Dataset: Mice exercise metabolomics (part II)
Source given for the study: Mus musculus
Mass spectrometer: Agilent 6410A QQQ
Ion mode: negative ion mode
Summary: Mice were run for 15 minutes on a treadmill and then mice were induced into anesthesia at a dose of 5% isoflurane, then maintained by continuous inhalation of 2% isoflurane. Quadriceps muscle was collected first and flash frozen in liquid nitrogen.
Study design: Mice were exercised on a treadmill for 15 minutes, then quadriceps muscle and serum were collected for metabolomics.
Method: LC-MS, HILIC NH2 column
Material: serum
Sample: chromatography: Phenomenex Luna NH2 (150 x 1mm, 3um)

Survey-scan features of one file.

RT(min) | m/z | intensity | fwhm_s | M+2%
4.72 | 417.077 | 1.5e3 | 56 | -
4.72 | 121.033 | 1.4e3 | 105 | -
4.72 | 210.922 | 1.4e3 | 7 | -
4.74 | 176.935 | 9.3e2 | 17 | -
4.74 | 188.944 | 8.8e2 | 18 | -
4.74 | 262.077 | 7.5e2 | 20 | -
4.76 | 98.956 | 1.2e3 | 27 | -
4.76 | 345.160 | 8.2e2 | 10 | -
4.77 | 253.026 | 1.7e3 | 191 | -
4.79 | 258.925 | 1.0e3 | 40 | -
4.79 | 430.973 | 8.8e2 | 12 | -
4.79 | 253.075 | 8.6e2 | 9 | -
4.82 | 257.053 | 1.5e3 | 12 | -
4.82 | 317.163 | 8.2e2 | 11 | -
4.84 | 230.992 | 1.8e3 | 92 | -
4.84 | 143.076 | 8.0e2 | 13 | -
4.84 | 344.996 | 7.5e2 | 6 | -
4.86 | 194.059 | 7.8e2 | 27 | -
4.87 | 261.061 | 1.0e3 | 23 | -
4.87 | 289.131 | 8.2e2 | 14 | -
4.89 | 275.113 | 1.4e3 | 72 | -
4.89 | 248.054 | 7.8e2 | 17 | -
4.92 | 280.990 | 1.2e3 | 25 | -
4.92 | 204.917 | 8.1e2 | 45 | -
4.94 | 126.909 | 1.3e3 | 32 | -
4.94 | 255.030 | 1.1e3 | 11 | -
4.94 | 156.995 | 8.8e2 | 14 | -
4.96 | 224.171 | 8.6e2 | 10 | -
4.96 | 205.059 | 8.1e2 | 25 | -
4.97 | 394.983 | 8.7e2 | 10 | -
4.97 | 171.107 | 8.6e2 | 24 | -
4.99 | 213.020 | 1.2e3 | 23 | -
5.01 | 289.080 | 9.2e2 | 6 | -
5.02 | 286.105 | 1.4e3 | 21 | -
5.02 | 254.964 | 1.2e3 | 113 | -
5.04 | 211.070 | 1.6e3 | 109 | -
5.04 | 286.109 | 1.3e3 | 37 | -
5.07 | 259.121 | 9.1e2 | 15 | -
5.07 | 377.192 | 7.4e2 | 12 | -
5.09 | 257.052 | 1.5e3 | 6 | -
5.09 | 225.085 | 1.4e3 | 48 | -
5.09 | 255.032 | 1.2e3 | 97 | -
5.11 | 255.027 | 1.3e3 | 12 | -
5.11 | 291.113 | 8.2e2 | 14 | -
5.11 | 168.968 | 8.0e2 | 39 | -
5.12 | 494.972 | 1.1e3 | 96 | -
5.12 | 188.942 | 9.4e2 | 25 | -
5.14 | 269.250 | 1.4e3 | 20 | -
5.14 | 213.184 | 8.9e2 | 7 | -
5.16 | 394.979 | 1.1e3 | 100 | -
5.16 | 259.116 | 9.4e2 | 5 | -
5.16 | 135.976 | 8.0e2 | 18 | -
5.17 | 261.065 | 1.0e3 | 7 | -
5.17 | 430.978 | 8.0e2 | 61 | -
5.17 | 287.111 | 7.8e2 | 10 | -
5.19 | 330.985 | 1.2e3 | 29 | -
5.19 | 224.170 | 1.1e3 | 29 | -
5.19 | 544.969 | 9.5e2 | 148 | -
5.21 | 188.946 | 9.2e2 | 40 | -
5.22 | 409.209 | 8.2e2 | 14 | -
5.22 | 336.902 | 7.9e2 | 14 | -
5.22 | 155.076 | 7.6e2 | 6 | -
5.24 | 126.910 | 1.2e3 | 16 | -
5.24 | 208.941 | 1.2e3 | 29 | -
5.24 | 175.167 | 1.0e3 | 22 | -
5.24 | 254.911 | 8.8e2 | 6 | -
5.24 | 294.105 | 8.2e2 | 42 | -
5.24 | 351.224 | 8.2e2 | 22 | -
5.24 | 347.165 | 8.1e2 | 9 | -
5.26 | 330.990 | 1.3e3 | 17 | -
5.26 | 444.976 | 1.0e3 | 45 | -
5.26 | 331.156 | 8.4e2 | 13 | -
5.27 | 155.071 | 7.5e2 | 16 | -
5.29 | 257.052 | 1.4e3 | 15 | -
5.29 | 244.990 | 7.9e2 | 27 | -
5.32 | 233.006 | 1.0e3 | 6 | -
5.32 | 254.908 | 9.1e2 | 20 | -
5.34 | 173.083 | 8.1e2 | 37 | -
5.36 | 276.098 | 7.6e2 | 8 | -
5.37 | 270.888 | 8.1e2 | 13 | -
5.39 | 209.072 | 1.8e3 | 10 | -
5.39 | 277.131 | 9.3e2 | 30 | -
5.39 | 196.996 | 9.1e2 | 19 | -
5.39 | 215.098 | 8.6e2 | 21 | -
5.41 | 185.159 | 1.3e3 | 62 | -
5.41 | 480.975 | 7.4e2 | 35 | -
5.44 | 274.061 | 1.5e3 | 63 | -
5.44 | 220.151 | 1.4e3 | 26 | -
5.44 | 253.221 | 1.4e3 | 31 | -
5.44 | 352.862 | 7.7e2 | 45 | -
5.46 | 261.062 | 1.2e3 | 20 | -
5.46 | 329.158 | 1.2e3 | 14 | -
5.46 | 129.060 | 1.2e3 | 34 | -
5.46 | 494.975 | 1.0e3 | 30 | -
5.46 | 204.919 | 7.4e2 | 17 | -
5.46 | 375.185 | 7.3e2 | 5 | -
5.47 | 269.247 | 1.1e3 | 21 | -
5.47 | 171.107 | 8.8e2 | 11 | -
5.47 | 286.913 | 8.1e2 | 25 | -
5.47 | 213.187 | 8.0e2 | 10 | -
5.47 | 207.203 | 7.3e2 | 64 | -
5.49 | 194.989 | 9.9e2 | 10 | -
5.49 | 345.161 | 9.8e2 | 9 | -
5.51 | 356.175 | 9.2e2 | 25 | -
5.51 | 347.172 | 8.5e2 | 21 | -
5.51 | 198.966 | 8.2e2 | 35 | -
5.51 | 331.154 | 7.5e2 | 9 | -
5.52 | 380.979 | 1.1e3 | 123 | -
5.54 | 210.923 | 1.4e3 | 49 | -
5.56 | 180.996 | 1.7e3 | 157 | -
5.56 | 289.082 | 9.1e2 | 23 | -
5.57 | 280.989 | 1.6e3 | 57 | -
5.57 | 265.152 | 1.2e3 | 5 | -
5.57 | 329.159 | 9.8e2 | 8 | -
5.59 | 289.128 | 9.1e2 | 14 | -
5.61 | 138.024 | 1.1e3 | 28 | -
5.61 | 215.040 | 8.1e2 | 42 | -
5.61 | 194.060 | 7.7e2 | 17 | -
5.66 | 257.056 | 1.4e3 | 9 | -
5.66 | 132.941 | 9.9e2 | 57 | -
5.66 | 317.161 | 9.1e2 | 19 | -
5.67 | 281.254 | 1.8e3 | 118 | -
5.71 | 121.033 | 1.5e3 | 40 | -
5.72 | 175.167 | 1.1e3 | 38 | -
5.72 | 168.969 | 7.8e2 | 28 | -
5.74 | 211.071 | 1.5e3 | 18 | -
5.77 | 156.955 | 1.7e3 | 111 | -
5.77 | 333.162 | 7.8e2 | 19 | -
5.79 | 417.077 | 1.7e3 | 85 | -
5.79 | 248.056 | 9.2e2 | 30 | -
5.81 | 261.135 | 1.1e3 | 9 | -
5.81 | 318.156 | 7.8e2 | 83 | -
5.82 | 274.065 | 1.4e3 | 15 | -
5.82 | 494.972 | 1.1e3 | 24 | -
5.82 | 188.945 | 9.6e2 | 34 | -
5.82 | 394.979 | 8.9e2 | 20 | -
5.86 | 208.938 | 1.3e3 | 12 | -
5.86 | 194.063 | 8.3e2 | 29 | -
5.87 | 211.073 | 1.2e3 | 12 | -
5.89 | 292.896 | 1.1e3 | 82 | -
5.89 | 345.164 | 7.7e2 | 8 | -
5.91 | 254.960 | 1.0e3 | 6 | -
5.91 | 112.990 | 8.3e2 | 20 | -
5.92 | 254.910 | 1.2e3 | 27 | -
5.92 | 261.137 | 1.0e3 | 18 | -
5.92 | 176.936 | 9.2e2 | 7 | -
5.94 | 230.991 | 1.5e3 | 6 | -
5.94 | 289.077 | 1.1e3 | 13 | -
5.94 | 289.128 | 8.2e2 | 9 | -
5.94 | 315.256 | 7.7e2 | 15 | -
5.96 | 258.926 | 7.7e2 | 73 | -
5.97 | 254.968 | 1.0e3 | 7 | -
5.97 | 173.084 | 9.6e2 | 33 | -
5.97 | 248.051 | 9.1e2 | 11 | -
5.97 | 202.061 | 8.8e2 | 6 | -
5.99 | 325.033 | 8.7e2 | 6 | -
6.02 | 210.926 | 1.6e3 | 32 | -
6.02 | 204.918 | 9.3e2 | 34 | -
6.02 | 289.082 | 8.9e2 | 14 | -
6.02 | 339.041 | 7.8e2 | 24 | -
6.04 | 257.054 | 1.5e3 | 24 | -
6.04 | 254.912 | 8.6e2 | 6 | -
6.04 | 143.075 | 7.5e2 | 18 | -
6.06 | 215.043 | 7.8e2 | 17 | -
6.07 | 224.172 | 1.1e3 | 23 | -
6.07 | 213.189 | 8.1e2 | 20 | -
6.07 | 192.907 | 7.8e2 | 32 | -
6.11 | 289.079 | 1.1e3 | 5 | -
6.12 | 280.993 | 1.2e3 | 13 | -
6.14 | 155.073 | 7.7e2 | 31 | -
6.14 | 391.199 | 7.4e2 | 24 | -
6.14 | 207.201 | 7.3e2 | 14 | -
6.16 | 265.155 | 1.5e3 | 14 | -
6.16 | 248.056 | 1.0e3 | 7 | -
6.16 | 277.131 | 8.8e2 | 16 | -
6.16 | 315.145 | 7.7e2 | 15 | -
6.17 | 230.992 | 1.7e3 | 48 | -
6.17 | 225.086 | 1.5e3 | 61 | -
6.17 | 215.041 | 8.4e2 | 19 | -
6.19 | 253.222 | 1.3e3 | 68 | -
6.19 | 233.005 | 1.1e3 | 9 | -
6.19 | 132.939 | 9.6e2 | 12 | -
6.21 | 330.987 | 1.5e3 | 52 | -
6.21 | 329.095 | 7.4e2 | 11 | -
6.22 | 121.034 | 1.3e3 | 45 | -
6.22 | 173.121 | 7.3e2 | 15 | -
6.24 | 224.169 | 1.0e3 | 38 | -
6.26 | 286.110 | 1.3e3 | 9 | -
6.26 | 174.064 | 1.2e3 | 38 | -
6.26 | 175.166 | 1.1e3 | 12 | -
6.26 | 198.966 | 8.3e2 | 21 | -
6.26 | 375.195 | 8.0e2 | 16 | -
6.26 | 113.065 | 7.7e2 | 86 | -
6.26 | 234.059 | 7.4e2 | 11 | -
6.27 | 292.899 | 8.8e2 | 7 | -
6.27 | 234.007 | 8.0e2 | 33 | -
6.27 | 336.906 | 7.3e2 | 9 | -
6.29 | 347.174 | 9.2e2 | 14 | -
6.29 | 292.892 | 8.6e2 | 19 | -
6.31 | 325.029 | 9.8e2 | 10 | -
6.31 | 132.941 | 8.9e2 | 67 | -
6.31 | 194.060 | 8.2e2 | 8 | -
6.31 | 262.079 | 7.3e2 | 30 | -
6.32 | 241.222 | 1.9e3 | 213 | -
6.32 | 269.252 | 1.3e3 | 56 | -
6.34 | 208.942 | 1.7e3 | 12 | -
6.34 | 188.947 | 8.2e2 | 10 | -
6.34 | 287.112 | 8.1e2 | 19 | -
6.34 | 205.060 | 7.9e2 | 67 | -
6.36 | 209.073 | 1.7e3 | 8 | -
6.36 | 248.051 | 1.1e3 | 14 | -
6.36 | 185.157 | 8.0e2 | 7 | -
6.36 | 391.204 | 7.3e2 | 19 | -
6.37 | 257.058 | 1.5e3 | 20 | -
6.37 | 155.949 | 1.4e3 | 14 | -
6.37 | 339.036 | 8.6e2 | 10 | -
6.37 | 487.291 | 7.5e2 | 13 | -
6.41 | 211.069 | 1.6e3 | 55 | -
6.41 | 210.927 | 1.6e3 | 36 | -
6.41 | 275.112 | 1.5e3 | 62 | -
6.41 | 254.961 | 1.1e3 | 13 | -
6.44 | 265.153 | 1.6e3 | 79 | -
6.44 | 1031.979 | 1.1e3 | 269 | -
6.44 | 185.160 | 9.6e2 | 5 | -
6.47 | 261.062 | 1.8e3 | 50 | -
6.47 | 274.058 | 1.3e3 | 10 | -
6.47 | 326.037 | 9.3e2 | 46 | -
6.49 | 208.940 | 1.7e3 | 77 | -
6.49 | 325.034 | 1.1e3 | 16 | -
6.49 | 158.131 | 9.6e2 | 12 | -
6.51 | 391.195 | 9.7e2 | 12 | -
6.51 | 277.131 | 9.5e2 | 15 | -
6.51 | 194.988 | 9.0e2 | 7 | -
6.51 | 194.061 | 7.8e2 | 12 | -
6.51 | 155.071 | 7.8e2 | 12 | -
6.51 | 204.919 | 7.7e2 | 15 | -
6.52 | 727.996 | 1.2e3 | 235 | -
6.52 | 292.898 | 7.9e2 | 14 | -
6.54 | 744.954 | 9.5e2 | 79 | -
6.54 | 289.133 | 8.3e2 | 9 | -
6.56 | 334.152 | 8.2e2 | 13 | -
6.56 | 224.922 | 7.8e2 | 32 | -
6.57 | 430.976 | 9.0e2 | 68 | -
6.57 | 270.885 | 7.3e2 | 62 | -
6.59 | 185.160 | 9.2e2 | 6 | -
6.59 | 326.031 | 7.9e2 | 6 | -
6.61 | 353.149 | 7.4e2 | 7 | -
6.62 | 253.026 | 1.6e3 | 46 | -
6.62 | 155.952 | 1.4e3 | 147 | -
6.62 | 286.107 | 1.3e3 | 24 | -
6.62 | 176.933 | 1.0e3 | 82 | -
6.64 | 128.946 | 9.1e2 | 13 | -
6.64 | 373.193 | 8.3e2 | 25 | -
6.64 | 244.989 | 7.7e2 | 10 | -
6.64 | 273.128 | 7.3e2 | 8 | -
6.66 | 269.251 | 1.4e3 | 33 | -
6.66 | 292.896 | 1.0e3 | 36 | -
6.66 | 192.906 | 7.8e2 | 7 | -
6.67 | 130.997 | 1.8e3 | 330 | -
6.67 | 253.224 | 1.2e3 | 15 | -
6.67 | 213.190 | 7.4e2 | 8 | -
6.69 | 280.989 | 1.4e3 | 16 | -
6.69 | 259.120 | 1.0e3 | 6 | -
6.71 | 175.167 | 1.1e3 | 8 | -
6.71 | 391.205 | 8.3e2 | 5 | -
6.72 | 110.981 | 1.8e3 | 10 | -
6.72 | 199.175 | 1.8e3 | 119 | -
6.72 | 201.117 | 1.0e3 | 14 | -
6.72 | 192.909 | 7.7e2 | 32 | -
6.72 | 194.063 | 7.5e2 | 24 | -
6.74 | 274.059 | 1.1e3 | 16 | -
6.76 | 330.986 | 1.2e3 | 96 | -
6.76 | 98.956 | 1.2e3 | 151 | -
6.76 | 185.158 | 1.1e3 | 26 | -
6.76 | 494.970 | 8.5e2 | 14 | -
6.76 | 156.995 | 8.4e2 | 23 | -
6.77 | 211.073 | 1.7e3 | 20 | -
6.77 | 284.273 | 1.4e3 | 252 | -
6.77 | 373.186 | 8.1e2 | 11 | -
6.79 | 409.205 | 8.6e2 | 20 | -
6.79 | 261.133 | 8.3e2 | 10 | -
6.79 | 263.053 | 8.2e2 | 28 | -
6.81 | 261.060 | 1.5e3 | 12 | -
6.81 | 644.962 | 1.1e3 | 197 | -
6.82 | 325.034 | 1.0e3 | 19 | -
6.82 | 155.075 | 9.4e2 | 23 | -
6.82 | 269.053 | 8.2e2 | 6 | -
6.82 | 286.917 | 8.0e2 | 13 | -
6.82 | 128.041 | 8.0e2 | 22 | -
6.82 | 487.288 | 7.9e2 | 12 | -
6.82 | 345.094 | 7.2e2 | 13 | -
6.84 | 209.075 | 1.8e3 | 28 | -
6.84 | 192.073 | 1.5e3 | 104 | -
6.84 | 289.080 | 9.9e2 | 8 | -
6.84 | 202.061 | 7.7e2 | 24 | -
6.86 | 138.946 | 1.2e3 | 187 | -
6.86 | 391.203 | 8.9e2 | 10 | -
6.86 | 326.040 | 7.8e2 | 11 | -
6.87 | 225.087 | 1.4e3 | 16 | -
6.87 | 262.080 | 8.3e2 | 13 | -
6.87 | 318.153 | 7.3e2 | 15 | -
6.89 | 287.107 | 8.5e2 | 11 | -
6.89 | 215.043 | 8.2e2 | 11 | -
6.89 | 258.924 | 7.7e2 | 11 | -
6.91 | 275.109 | 1.8e3 | 8 | -
6.91 | 280.991 | 1.2e3 | 11 | -
6.91 | 744.955 | 1.1e3 | 33 | -
6.91 | 215.095 | 1.1e3 | 13 | -
6.91 | 291.114 | 1.0e3 | 8 | -
6.91 | 254.908 | 9.4e2 | 9 | -
6.91 | 289.127 | 8.9e2 | 7 | -
6.91 | 204.918 | 8.7e2 | 45 | -
6.91 | 317.161 | 8.2e2 | 15 | -
6.91 | 243.128 | 8.2e2 | 9 | -
6.91 | 312.988 | 7.7e2 | 7 | -
6.92 | 209.074 | 1.8e3 | 149 | -
6.92 | 270.215 | 1.6e3 | 10 | -
6.92 | 215.098 | 9.1e2 | 11 | -
6.94 | 202.058 | 7.4e2 | 15 | -
6.97 | 257.056 | 1.7e3 | 42 | -
6.97 | 145.089 | 8.5e2 | 11 | -
7.01 | 253.222 | 1.5e3 | 39 | -
7.01 | 210.918 | 1.2e3 | 6 | -
7.01 | 175.169 | 1.1e3 | 11 | -
7.01 | 156.991 | 7.8e2 | 6 | -
7.01 | 215.039 | 7.3e2 | 9 | -
7.02 | 274.064 | 1.3e3 | 19 | -
7.02 | 174.064 | 1.2e3 | 27 | -
7.02 | 187.104 | 9.2e2 | 20 | -
7.04 | 220.069 | 8.7e2 | 15 | -
7.04 | 224.169 | 7.4e2 | 22 | -
7.06 | 287.115 | 1.0e3 | 6 | -
7.06 | 347.174 | 8.4e2 | 6 | -
7.06 | 158.130 | 7.4e2 | 24 | -
7.09 | 280.988 | 1.3e3 | 12 | -
7.09 | 494.974 | 7.9e2 | 17 | -
7.11 | 262.077 | 7.6e2 | 10 | -
7.12 | 210.922 | 1.3e3 | 12 | -
7.14 | 333.159 | 9.9e2 | 13 | -
7.14 | 444.976 | 9.1e2 | 89 | -
7.14 | 215.043 | 7.7e2 | 11 | -
7.16 | 187.100 | 9.7e2 | 9 | -
7.17 | 215.097 | 1.3e3 | 31 | -
7.17 | 259.120 | 8.8e2 | 12 | -
7.19 | 255.031 | 1.3e3 | 62 | -
7.21 | 277.132 | 1.2e3 | 46 | -
7.21 | 115.044 | 8.9e2 | 34 | -
7.22 | 205.059 | 1.0e3 | 47 | -
7.22 | 544.969 | 9.1e2 | 141 | -
7.24 | 121.033 | 1.5e3 | 26 | -
7.24 | 173.084 | 9.7e2 | 56 | -
7.24 | 254.912 | 8.7e2 | 30 | -
7.26 | 293.181 | 1.1e3 | 42 | -
7.26 | 311.009 | 8.7e2 | 6 | -
7.27 | 230.993 | 1.7e3 | 100 | -
7.27 | 389.199 | 7.7e2 | 11 | -
7.29 | 262.080 | 9.3e2 | 8 | -
7.29 | 289.081 | 8.9e2 | 23 | -
7.29 | 312.996 | 8.2e2 | 13 | -
7.29 | 185.086 | 7.6e2 | 14 | -
7.29 | 270.885 | 7.3e2 | 44 | -
7.31 | 176.935 | 9.5e2 | 10 | -
7.31 | 198.967 | 7.3e2 | 5 | -
7.32 | 173.048 | 1.2e3 | 9 | -
7.32 | 968.002 | 9.8e2 | 114 | -
7.34 | 174.065 | 1.1e3 | 25 | -
7.34 | 289.129 | 8.8e2 | 12 | -
7.36 | 353.145 | 7.8e2 | 6 | -
7.37 | 275.114 | 1.7e3 | 40 | -
7.39 | 380.980 | 1.1e3 | 71 | -
7.39 | 336.902 | 7.4e2 | 10 | -
7.41 | 175.167 | 1.0e3 | 7 | -
7.41 | 147.053 | 7.9e2 | 7 | -
7.42 | 280.991 | 1.4e3 | 25 | -
7.42 | 318.154 | 8.9e2 | 11 | -
7.42 | 192.906 | 7.7e2 | 30 | -
7.44 | 156.955 | 1.6e3 | 24 | -
7.44 | 127.078 | 7.5e2 | 21 | -
7.46 | 254.962 | 1.2e3 | 16 | -
7.47 | 287.110 | 8.3e2 | 11 | -
7.49 | 192.075 | 1.2e3 | 12 | -
7.49 | 208.939 | 1.2e3 | 27 | -
7.49 | 361.190 | 8.0e2 | 5 | -
7.51 | 173.082 | 8.7e2 | 13 | -
7.51 | 292.893 | 7.7e2 | 12 | -
7.51 | 127.044 | 7.3e2 | 36 | -
7.52 | 174.962 | 1.8e3 | 12 | -
7.52 | 264.163 | 1.1e3 | 10 | -
7.52 | 277.130 | 8.8e2 | 9 | -
7.54 | 156.992 | 9.6e2 | 16 | -
7.54 | 254.965 | 9.4e2 | 15 | -
7.54 | 259.121 | 8.0e2 | 18 | -
7.56 | 255.029 | 1.1e3 | 17 | -
7.56 | 188.946 | 1.0e3 | 20 | -
7.56 | 185.091 | 7.3e2 | 6 | -
7.57 | 225.158 | 1.0e3 | 9 | -
7.59 | 199.174 | 1.6e3 | 15 | -
7.59 | 225.088 | 1.6e3 | 26 | -
7.59 | 134.978 | 1.5e3 | 175 | -
7.59 | 202.058 | 8.2e2 | 9 | -
